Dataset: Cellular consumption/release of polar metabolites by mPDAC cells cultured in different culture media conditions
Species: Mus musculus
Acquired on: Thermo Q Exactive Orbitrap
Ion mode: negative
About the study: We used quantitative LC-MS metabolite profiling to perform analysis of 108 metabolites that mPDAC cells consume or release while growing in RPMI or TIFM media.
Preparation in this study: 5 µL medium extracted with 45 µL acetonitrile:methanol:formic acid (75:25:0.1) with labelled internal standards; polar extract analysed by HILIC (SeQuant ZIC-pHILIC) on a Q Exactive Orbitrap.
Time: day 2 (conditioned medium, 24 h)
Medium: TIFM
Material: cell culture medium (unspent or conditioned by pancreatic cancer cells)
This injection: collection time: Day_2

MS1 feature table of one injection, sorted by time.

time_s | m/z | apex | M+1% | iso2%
642 | 662.408 | 3.6e4 | - | -
642 | 115.970 | 2.7e4 | - | -
642 | 340.961 | 2.2e4 | - | -
642 | 157.125 | 2.2e4 | - | -
642 | 105.986 | 2.1e4 | - | -
642 | 260.891 | 2.1e4 | - | -
643 | 136.049 | 2.5e5 | - | -
643 | 132.035 | 2.0e5 | - | -
643 | 136.059 | 9.7e4 | - | -
643 | 112.041 | 9.6e4 | - | -
643 | 128.046 | 4.8e4 | - | -
643 | 637.888 | 4.6e4 | - | -
643 | 334.962 | 3.6e4 | - | -
643 | 74.994 | 3.5e4 | - | -
643 | 307.102 | 3.4e4 | - | -
643 | 309.008 | 3.4e4 | - | -
643 | 129.006 | 2.6e4 | - | -
643 | 134.866 | 2.5e4 | - | -
643 | 115.966 | 2.2e4 | - | -
643 | 104.413 | 2.2e4 | - | -
644 | 211.077 | 2.0e5 | - | -
644 | 190.020 | 1.5e5 | - | -
644 | 179.059 | 8.2e4 | - | -
644 | 136.067 | 4.6e4 | - | -
644 | 285.021 | 3.9e4 | - | -
644 | 151.027 | 3.4e4 | - | -
644 | 132.053 | 2.7e4 | - | -
644 | 205.874 | 2.2e4 | - | -
644 | 92.632 | 2.1e4 | - | -
645 | 274.106 | 1.1e5 | - | -
645 | 353.152 | 7.9e4 | - | -
645 | 423.932 | 4.7e4 | - | -
645 | 137.992 | 3.3e4 | - | -
645 | 242.963 | 2.7e4 | - | -
646 | 96.986 | 1.1e5 | - | -
646 | 183.051 | 1.1e5 | - | -
646 | 138.971 | 7.7e4 | - | -
646 | 355.013 | 7.6e4 | - | -
646 | 94.990 | 4.0e4 | - | -
646 | 120.982 | 3.9e4 | - | -
646 | 281.140 | 3.7e4 | - | -
646 | 166.995 | 2.3e4 | - | -
646 | 125.901 | 2.1e4 | - | -
646 | 411.498 | 2.1e4 | - | -
646 | 171.068 | 2.1e4 | - | -
648 | 163.036 | 2.5e5 | - | -
648 | 192.020 | 8.8e4 | - | -
648 | 302.987 | 4.4e4 | - | -
648 | 130.063 | 2.8e4 | - | -
648 | 421.067 | 2.5e4 | - | -
648 | 211.027 | 2.3e4 | - | -
649 | 118.042 | 1.8e5 | - | -
649 | 87.009 | 1.7e5 | - | -
649 | 232.012 | 9.9e4 | - | -
649 | 78.960 | 9.3e4 | - | -
649 | 328.984 | 7.2e4 | - | -
649 | 637.875 | 4.4e4 | - | -
649 | 865.166 | 3.1e4 | - | -
649 | 122.026 | 3.1e4 | - | -
649 | 179.040 | 2.2e4 | - | -
650 | 296.040 | 2.0e5 | 12 | -
650 | 251.006 | 1.5e5 | - | -
650 | 623.138 | 1.4e5 | - | -
650 | 203.069 | 7.2e4 | - | -
650 | 313.131 | 5.6e4 | - | -
650 | 181.038 | 5.3e4 | - | -
650 | 332.061 | 3.2e4 | - | -
650 | 137.988 | 2.2e4 | - | -
650 | 188.435 | 2.2e4 | - | -
650 | 463.556 | 2.0e4 | - | -
650 | 667.546 | 2.0e4 | - | -
651 | 320.014 | 1.8e5 | - | -
651 | 180.062 | 1.7e5 | - | -
651 | 99.009 | 1.4e5 | - | -
651 | 295.069 | 5.5e4 | - | -
651 | 250.009 | 3.8e4 | - | -
651 | 553.756 | 3.2e4 | - | -
651 | 271.347 | 2.5e4 | - | -
651 | 463.855 | 2.2e4 | - | -
651 | 224.254 | 2.1e4 | - | -
651 | 138.020 | 2.1e4 | - | -
651 | 125.025 | 2.0e4 | - | -
652 | 168.992 | 8.4e4 | - | -
652 | 117.008 | 6.4e4 | - | -
652 | 94.973 | 5.7e4 | - | -
652 | 637.863 | 4.6e4 | - | -
652 | 346.994 | 3.4e4 | - | -
652 | 111.021 | 2.9e4 | - | -
652 | 668.047 | 2.9e4 | - | -
652 | 103.041 | 2.9e4 | - | -
652 | 117.034 | 2.8e4 | - | -
652 | 117.030 | 2.7e4 | - | -
652 | 662.407 | 2.7e4 | - | -
652 | 172.971 | 2.1e4 | - | -
654 | 147.026 | 8.3e4 | - | -
654 | 275.937 | 2.3e4 | - | -
654 | 160.951 | 2.2e4 | - | -
654 | 116.532 | 2.1e4 | - | -
655 | 320.998 | 1.7e5 | - | -
655 | 117.025 | 1.0e5 | - | -
